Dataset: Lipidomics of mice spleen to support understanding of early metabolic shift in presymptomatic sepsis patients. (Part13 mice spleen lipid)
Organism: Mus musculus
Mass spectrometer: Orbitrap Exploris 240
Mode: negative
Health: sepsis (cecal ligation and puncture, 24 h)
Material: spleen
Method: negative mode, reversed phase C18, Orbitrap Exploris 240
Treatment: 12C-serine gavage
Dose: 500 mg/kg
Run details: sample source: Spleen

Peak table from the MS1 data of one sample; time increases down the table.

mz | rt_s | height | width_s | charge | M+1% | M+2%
1064.491 | 566 | 2.3e5 | 15 | - | - | -
1070.508 | 566 | 2.3e5 | 16 | - | - | -
252.997 | 566 | 1.8e5 | 48 | - | - | -
864.531 | 567 | 1.3e5 | 14 | - | - | -
821.565 | 567 | 2.7e5 | 15 | 1 | 53 | -
1009.551 | 567 | 1.9e5 | 12 | 1 | 55 | -
1063.489 | 567 | 1.6e5 | 15 | - | - | -
992.492 | 567 | 1.4e5 | 14 | - | - | -
877.214 | 567 | 1.3e5 | 23 | - | - | -
724.528 | 568 | 7.9e5 | 23 | 1 | 43 | 10
794.547 | 568 | 6.4e5 | 15 | - | - | -
940.549 | 568 | 4.7e5 | 16 | 1 | 50 | -
856.537 | 568 | 2.9e5 | 16 | 1 | 49 | -
918.555 | 568 | 1.6e5 | 15 | 1 | 77 | -
863.535 | 568 | 1.3e5 | 15 | - | - | -
1085.128 | 569 | 7.6e5 | 11 | 1 | 105 | 98
888.536 | 569 | 2.2e5 | 14 | 1 | 74 | -
995.502 | 569 | 1.9e5 | 14 | - | - | -
801.613 | 569 | 1.5e5 | 10 | 1 | 46 | -
1008.537 | 569 | 1.3e5 | 14 | - | - | -
934.533 | 569 | 1.0e6 | 14 | 1 | 49 | 17
1002.520 | 569 | 5.2e5 | 16 | 1 | 60 | 25
924.509 | 569 | 1.9e5 | 14 | - | - | -
1065.495 | 569 | 1.2e5 | 16 | - | - | -
956.523 | 570 | 1.3e5 | 16 | 1 | 78 | -
796.547 | 571 | 2.6e5 | 18 | 1 | 47 | -
889.251 | 571 | 1.5e5 | 9 | 1 | 82 | 70
1071.511 | 571 | 1.5e5 | 16 | 1 | 30 | -
352.853 | 572 | 8.9e5 | 3 | - | - | -
1005.219 | 572 | 3.7e5 | 3 | 1 | 78 | 29
231.932 | 572 | 3.6e5 | 3 | - | - | -
1004.218 | 572 | 3.5e5 | 3 | - | - | -
992.072 | 572 | 3.0e5 | 3 | 1 | 78 | -
205.988 | 572 | 3.0e5 | 3 | - | - | -
968.108 | 572 | 2.3e5 | 3 | 1 | 41 | -
241.946 | 572 | 2.1e5 | 3 | - | - | -
227.894 | 572 | 2.0e5 | 3 | - | - | -
802.561 | 572 | 1.9e5 | 5 | - | - | -
988.168 | 572 | 1.8e5 | 3 | 1 | 81 | -
239.903 | 572 | 1.5e5 | 74 | - | - | -
